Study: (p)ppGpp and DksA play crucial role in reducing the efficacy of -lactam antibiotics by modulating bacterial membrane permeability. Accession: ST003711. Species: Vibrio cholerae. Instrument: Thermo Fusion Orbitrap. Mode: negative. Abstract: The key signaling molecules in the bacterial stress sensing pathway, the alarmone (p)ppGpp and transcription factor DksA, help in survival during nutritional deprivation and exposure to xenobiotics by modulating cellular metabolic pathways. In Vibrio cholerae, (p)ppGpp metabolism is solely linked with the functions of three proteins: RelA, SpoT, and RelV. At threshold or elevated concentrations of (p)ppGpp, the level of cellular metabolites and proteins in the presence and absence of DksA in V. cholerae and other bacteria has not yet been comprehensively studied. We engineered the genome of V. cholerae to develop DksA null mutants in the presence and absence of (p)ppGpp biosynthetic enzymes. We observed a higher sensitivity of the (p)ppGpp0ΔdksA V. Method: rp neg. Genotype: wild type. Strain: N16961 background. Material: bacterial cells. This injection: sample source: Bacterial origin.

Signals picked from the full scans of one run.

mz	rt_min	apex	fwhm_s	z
354.9836	8.82	3.5e4	41	-
469.9131	8.82	2.2e4	125	-
218.9887	8.82	2.1e4	48	-
537.9007	8.82	1.6e4	115	-
298.9965	8.82	1.5e4	64	-
224.9792	8.82	1.3e4	14	-
200.9980	8.82	1.2e4	59	-
94.9249	8.82	1.2e4	73	-
483.0288	8.82	8.5e3	32	-
393.8940	8.82	8.3e3	51	-
437.0068	8.82	7.9e3	11	-
415.0213	8.85	2.6e4	53	-
463.0214	8.85	1.9e4	89	-
392.0050	8.85	1.6e4	30	-
232.9148	8.85	1.6e4	131	-
279.1274	8.85	1.5e4	14	-
297.0169	8.85	1.4e4	44	-
235.0001	8.85	1.3e4	69	-
251.0114	8.85	1.3e4	50	-
269.0219	8.85	1.3e4	39	-
378.9839	8.85	1.0e4	14	-
377.0246	8.85	9.0e3	32	-
333.0545	8.85	7.3e3	11	-
223.0969	8.88	2.5e4	11	-
243.0062	8.88	1.6e4	30	-
355.0034	8.88	1.3e4	9	-
277.0115	8.88	9.8e3	30	-
322.9773	8.91	3.2e4	28	-
324.9931	8.91	2.6e4	52	-
254.9863	8.91	1.8e4	36	-
159.9792	8.91	1.4e4	263	-
301.0076	8.91	1.4e4	44	-
197.0031	8.91	1.2e4	9	-
335.0338	8.91	1.2e4	37	-
328.9039	8.91	1.0e4	108	-
289.0281	8.91	9.4e3	18	-
507.0287	8.91	9.3e3	18	-
343.0195	8.94	3.1e4	25	-
250.9950	8.94	2.4e4	68	-
255.0062	8.94	2.1e4	52	-
229.0094	8.94	1.5e4	21	-
216.9372	8.94	1.3e4	59	-
413.0257	8.94	1.2e4	66	-
249.0157	8.94	8.7e3	30	-
274.9924	8.97	3.4e4	30	-
348.9932	8.97	2.5e4	55	-
481.0118	8.97	2.4e4	94	-
270.9812	8.97	1.6e4	43	-
397.0306	8.97	1.6e4	44	-
402.9849	8.97	1.5e4	52	-
349.0293	8.97	1.4e4	46	-
389.0252	8.97	1.3e4	34	-
249.9640	8.97	1.1e4	55	-
283.0014	9.00	3.5e4	53	-
287.0125	9.00	3.4e4	37	-
335.0137	9.00	3.3e4	64	-
421.0117	9.00	2.3e4	44	-
286.9923	9.00	2.3e4	45	-
227.0113	9.00	1.7e4	71	-
384.8622	9.00	1.6e4	172	-
459.8844	9.00	1.2e4	105	-
396.8912	9.00	1.1e4	62	-
367.0401	9.00	1.0e4	27	-
344.9961	9.03	3.4e4	30	-
401.9257	9.03	3.3e4	155	-
315.0075	9.03	2.9e4	46	-
447.0273	9.03	2.8e4	46	-
433.0480	9.03	2.4e4	41	-
318.9986	9.03	1.9e4	41	-
300.9024	9.03	1.7e4	141	-
359.9930	9.03	1.5e4	9	-
429.0368	9.03	1.4e4	46	-
519.0098	9.03	1.3e4	25	-
275.0123	9.03	8.8e3	32	-
307.0186	9.06	2.6e4	32	-
271.0012	9.06	2.3e4	82	-
221.0820	9.06	2.1e4	7	-
295.0019	9.06	1.7e4	30	-
353.0245	9.06	1.7e4	62	-
236.9793	9.06	1.5e4	12	-
114.9897	9.06	1.1e4	101	-
383.0513	9.06	1.0e4	34	-
272.9968	9.09	3.4e4	46	-
162.9823	9.09	3.3e4	11	-
446.9060	9.09	3.3e4	162	-
312.9897	9.09	3.0e4	14	-
323.9094	9.09	2.5e4	169	-
347.0136	9.09	2.1e4	57	-
368.8898	9.09	2.0e4	171	-
510.8815	9.09	2.0e4	123	-
293.0028	9.09	1.9e4	39	-
94.9948	9.09	1.6e4	69	-
583.0223	9.09	1.2e4	11	-
298.8876	9.09	9.3e3	67	-
406.9958	9.12	3.3e4	53	-
436.9868	9.12	3.2e4	45	-
319.0185	9.12	2.7e4	32	-
514.8935	9.12	2.7e4	176	-
367.0198	9.12	2.6e4	55	-
445.0113	9.12	2.5e4	66	-
